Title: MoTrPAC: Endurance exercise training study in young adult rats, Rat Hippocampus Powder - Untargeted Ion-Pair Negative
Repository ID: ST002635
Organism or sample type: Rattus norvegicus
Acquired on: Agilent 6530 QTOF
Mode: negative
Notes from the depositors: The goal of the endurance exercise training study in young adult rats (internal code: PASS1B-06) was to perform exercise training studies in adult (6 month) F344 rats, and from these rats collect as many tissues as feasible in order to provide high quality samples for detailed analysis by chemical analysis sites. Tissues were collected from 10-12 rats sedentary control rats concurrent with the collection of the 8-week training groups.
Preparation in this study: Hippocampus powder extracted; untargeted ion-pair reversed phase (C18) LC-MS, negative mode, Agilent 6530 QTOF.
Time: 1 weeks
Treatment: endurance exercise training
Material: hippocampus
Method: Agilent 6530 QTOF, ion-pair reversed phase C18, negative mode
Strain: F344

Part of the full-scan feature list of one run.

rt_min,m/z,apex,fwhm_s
0.10,957.969,4.1e3,4
0.10,966.001,3.4e3,6
0.10,1062.020,2.5e3,7
0.18,640.952,1.0e3,11
0.25,710.877,9.6e2,8
0.27,520.974,1.0e3,10
0.28,310.203,2.2e3,7
0.28,234.976,1.9e3,7
0.28,632.882,1.0e3,6
0.30,59.015,3.9e3,7
0.38,518.952,1.1e3,22
0.40,732.911,1.0e3,8
0.43,616.920,1.1e3,12
0.46,698.945,9.5e2,20
0.53,518.947,1.3e3,11
0.58,592.939,1.4e3,45
0.58,540.970,1.2e3,48
0.63,734.896,1.0e3,13
0.65,574.956,1.5e3,22
0.65,532.920,1.1e3,19
0.66,640.951,1.2e3,26
0.66,596.956,1.1e3,18
0.70,616.920,1.2e3,11
0.70,704.976,1.1e3,15
0.71,756.944,1.0e3,31
0.71,334.978,9.8e2,15
0.75,550.885,1.2e3,8
0.78,534.918,1.3e3,41
0.83,522.973,1.0e3,28
0.83,634.940,9.5e2,7
0.85,622.969,1.3e3,13
0.85,340.995,1.0e3,45
0.88,1037.931,2.1e3,27
0.90,610.905,9.5e2,16
0.98,158.940,1.4e3,10
1.00,602.975,4.2e3,7
1.00,587.002,2.8e3,5
1.00,1062.937,2.3e3,8
1.01,749.029,3.6e3,10
1.01,738.966,2.7e3,6
1.01,754.940,1.9e3,7
1.03,1038.930,2.2e3,6
1.05,1052.936,2.7e3,10
1.05,1150.923,2.3e3,10
1.05,592.970,2.2e3,9
1.06,954.945,3.8e3,7
1.08,397.005,3.1e3,6
1.10,1097.947,3.6e3,6
1.10,934.937,3.2e3,7
1.10,983.940,3.1e3,9
1.10,299.022,2.9e3,8
1.10,1061.021,1.7e3,6
1.11,354.964,4.4e3,5
1.11,254.984,4.4e3,4
1.11,1146.943,4.3e3,5
1.11,1146.881,4.1e3,6
1.11,1156.437,4.1e3,6
1.11,1164.428,3.9e3,7
1.11,1171.418,3.7e3,6
1.11,1096.897,3.5e3,5
1.11,1026.868,3.5e3,8
1.11,1116.952,3.1e3,5
1.11,1082.423,3.0e3,6
1.11,1197.441,3.0e3,7
1.11,982.936,3.0e3,10
1.11,602.987,3.0e3,7
1.11,1025.438,3.0e3,6
1.11,1114.434,2.9e3,7
1.11,1017.951,2.9e3,9
1.11,1163.423,2.8e3,5
1.11,1073.434,2.8e3,6
1.11,1148.437,2.8e3,5
1.11,650.915,2.4e3,4
1.11,1081.422,2.4e3,6
1.11,941.927,2.3e3,5
1.11,846.878,2.3e3,4
1.11,992.426,2.3e3,6
1.11,1192.899,2.3e3,8
1.11,1058.453,2.2e3,9
1.11,701.052,2.2e3,7
1.11,998.909,2.2e3,5
1.11,1138.402,2.2e3,4
1.11,967.955,2.0e3,5
1.11,1099.957,2.0e3,7
1.11,1145.886,1.9e3,7
1.11,1098.455,1.9e3,4
1.11,685.076,1.7e3,7
1.13,1031.925,4.5e3,5
1.13,1178.903,4.3e3,8
1.13,942.860,4.2e3,5
1.13,1123.425,4.2e3,6
1.13,999.912,4.0e3,4
1.13,1131.410,3.8e3,5
1.13,1137.901,3.8e3,7
1.13,159.000,3.7e3,8
1.13,1039.913,3.7e3,7
1.13,1115.434,3.7e3,5
1.13,1015.948,3.3e3,5
1.13,984.934,3.1e3,6
1.13,1048.960,3.1e3,5
1.13,1106.437,2.9e3,5
1.13,1142.961,2.9e3,5
1.13,1047.904,2.9e3,4
1.13,1065.440,2.7e3,5
1.13,942.922,2.6e3,4
1.13,1155.437,2.6e3,4
1.13,1130.414,2.6e3,4
1.13,568.044,2.6e3,11
1.13,1108.002,2.3e3,9
1.13,748.896,2.2e3,4
1.13,783.060,2.1e3,9
1.13,603.069,1.5e3,5
1.15,405.024,3.9e3,7
1.15,864.983,2.5e3,5
1.15,945.999,2.0e3,10
1.15,895.063,1.8e3,9
1.16,1025.987,3.4e3,9
1.16,813.049,2.7e3,9
1.23,286.978,4.2e3,3
1.23,361.139,3.9e3,3
1.23,528.106,3.4e3,3
1.23,669.093,3.1e3,5
1.23,278.982,2.8e3,5
1.23,242.080,1.9e3,4
1.25,383.109,3.9e3,5
1.25,667.230,3.8e3,4
1.25,794.109,3.1e3,5
1.25,459.141,2.8e3,4
1.25,1160.228,2.5e3,4
1.25,653.121,2.3e3,6
1.26,993.308,1.1e3,5
1.30,726.218,4.3e3,3
1.30,601.202,4.0e3,4
1.30,1025.341,3.7e3,4
1.30,470.133,2.5e3,4
1.30,466.123,2.5e3,10
1.30,271.004,2.4e3,9
1.30,364.092,1.9e3,8
1.30,988.353,1.2e3,4
1.31,863.339,1.5e3,4
1.31,994.409,1.1e3,4
1.31,1188.575,1.1e3,6
1.31,831.254,1.1e3,6
1.33,1073.395,3.5e3,6
1.33,669.338,1.9e3,5
1.33,669.203,1.2e3,4
1.33,1167.010,1.1e3,4
1.35,589.263,4.2e3,4
1.35,1045.010,3.8e3,6
1.35,982.469,2.6e3,4
1.35,1079.449,2.5e3,5
1.35,472.178,1.4e3,6
1.35,664.212,1.2e3,6
1.35,686.236,1.2e3,4
1.35,533.145,9.9e2,6
1.35,487.179,9.5e2,7
1.36,464.248,3.8e3,4
1.36,277.060,2.0e3,6
1.36,539.198,1.7e3,4
1.36,796.285,1.6e3,4
1.36,430.151,1.5e3,4
1.36,196.029,1.3e3,8
1.36,1057.421,1.3e3,4
1.36,670.266,1.1e3,5
1.38,283.114,2.5e3,6
1.38,169.062,1.4e3,5
1.40,716.286,4.0e3,5
1.40,265.026,3.7e3,4
1.40,627.262,3.0e3,3
1.40,496.195,1.1e3,4
1.41,909.301,4.3e3,4
1.41,454.145,3.1e3,4
1.41,1050.320,3.0e3,4
1.41,543.170,2.2e3,4
1.41,951.349,2.0e3,4
1.41,879.284,1.6e3,4
1.41,434.082,1.5e3,4
1.41,684.190,1.4e3,5
1.41,820.281,1.3e3,4
1.43,867.256,3.5e3,4
1.43,553.121,2.9e3,4
1.43,1008.273,2.7e3,5
1.43,835.159,2.7e3,6
1.43,694.138,2.6e3,5
1.43,617.148,2.4e3,5
1.43,889.234,2.3e3,4
1.43,1102.315,1.9e3,4
1.43,1030.252,1.9e3,5
1.43,961.297,1.9e3,6
1.43,976.176,1.7e3,4
1.43,1171.274,1.5e3,4
1.43,847.189,1.4e3,5
1.43,774.139,1.3e3,7
1.43,1092.367,1.3e3,4
1.43,931.284,1.3e3,4
1.45,1018.223,4.2e3,5
1.45,899.186,3.3e3,4
1.45,1060.270,3.2e3,6
1.45,422.051,2.9e3,6
1.45,758.166,2.7e3,6
